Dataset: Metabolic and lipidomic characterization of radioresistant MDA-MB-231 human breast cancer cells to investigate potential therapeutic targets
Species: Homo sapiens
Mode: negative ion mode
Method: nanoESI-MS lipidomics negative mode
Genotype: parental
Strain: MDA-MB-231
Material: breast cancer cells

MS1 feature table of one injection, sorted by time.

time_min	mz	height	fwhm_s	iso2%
0.32	552.1	3.3e3	2	-
0.32	766.5	3.0e3	5	-
0.32	606.5	2.8e3	2	-
0.32	557.8	2.8e3	5	-
0.32	773.6	2.4e3	10	-
0.32	539.1	5.3e3	7	-
0.32	607.1	3.9e3	3	-
0.32	614.1	3.5e3	4	-
0.32	809.0	3.7e3	6	-
0.32	587.6	3.5e3	4	-
0.32	613.3	3.5e3	3	-
0.32	568.8	2.3e3	2	-
0.32	631.1	2.1e3	2	-
0.32	621.2	2.2e3	2	-
0.33	758.1	4.1e3	5	-
0.33	761.9	3.8e3	2	-
0.33	784.4	3.6e3	3	-
0.33	592.4	3.6e3	1	-
0.33	1040.4	3.3e3	3	-
0.33	748.6	4.0e3	5	-
0.33	864.6	3.2e3	5	-
0.33	835.3	3.0e3	2	-
0.33	615.4	2.5e3	1	-
0.33	512.1	2.3e3	9	-
0.33	590.9	2.9e3	5	-
0.33	750.6	2.8e3	8	-
0.33	1067.3	2.5e3	4	-
0.33	548.2	2.5e3	3	-
0.33	484.3	2.3e3	4	-
0.33	764.5	2.2e3	5	-
0.33	1063.9	2.2e3	9	-
0.33	595.8	3.9e3	2	-
0.33	593.1	3.2e3	5	-
0.33	774.4	2.5e3	9	-
0.33	569.1	2.3e3	7	-
0.34	1064.6	2.5e3	6	-
0.34	484.2	2.2e3	5	-
0.34	863.6	5.0e3	5	-
0.34	534.3	4.4e3	3	-
0.34	749.6	2.2e3	9	-
0.34	721.6	2.0e3	2	-
0.34	606.4	3.1e3	10	-
0.34	1012.6	2.8e3	6	-
0.34	831.9	2.6e3	13	-
0.34	838.5	2.4e3	6	-
0.34	657.1	2.1e3	2	-
0.34	511.0	5.0e3	7	-
0.34	810.1	3.3e3	13	-
0.34	642.3	2.1e3	8	-
0.34	773.6	2.1e3	7	-
0.34	718.7	3.9e3	3	-
0.34	589.2	3.5e3	10	-
0.34	888.6	3.4e3	6	-
0.34	552.3	3.2e3	7	-
0.34	615.3	3.2e3	7	-
0.34	766.5	2.6e3	8	-
0.34	601.1	2.2e3	8	-
0.35	592.2	4.6e3	7	-
0.35	549.3	2.8e3	4	-
0.35	746.7	2.3e3	1	-
0.35	1063.5	2.1e3	1	-
0.35	863.6	5.2e3	6	-
0.35	818.5	4.6e3	6	-
0.35	758.1	4.2e3	7	-
0.35	789.8	3.8e3	2	-
0.35	590.8	3.0e3	7	-
0.35	1030.6	2.4e3	1	-
0.35	600.5	2.3e3	4	-
0.35	599.2	2.1e3	9	-
0.35	813.6	2.1e3	3	-
0.35	747.6	5.5e3	3	-
0.35	888.7	4.0e3	2	-
0.35	550.1	3.4e3	5	-
0.35	719.7	3.3e3	5	-
0.35	578.8	3.0e3	7	-
0.35	558.2	4.3e3	3	-
0.35	588.3	4.2e3	12	-
0.35	567.1	4.1e3	9	-
0.35	834.5	3.3e3	8	-
0.35	746.5	2.6e3	4	-
0.35	791.4	2.3e3	3	-
0.35	1041.5	2.3e3	9	-
0.35	818.4	4.6e3	7	-
0.35	606.9	4.1e3	10	-
0.35	591.8	3.8e3	2	-
0.35	750.6	2.9e3	2	-
0.36	612.2	5.0e3	10	-
0.36	759.3	4.0e3	8	-
0.36	775.6	3.0e3	8	-
0.36	762.3	3.0e3	8	-
0.36	637.1	2.6e3	8	-
0.36	844.5	2.6e3	5	-
0.36	507.2	2.3e3	1	-
0.36	1013.6	2.3e3	2	-
0.36	607.6	3.8e3	7	-
0.36	576.3	3.5e3	3	-
0.36	809.2	3.4e3	10	-
0.36	776.6	2.9e3	7	-
0.36	804.4	2.2e3	5	-
0.36	830.6	2.1e3	8	-
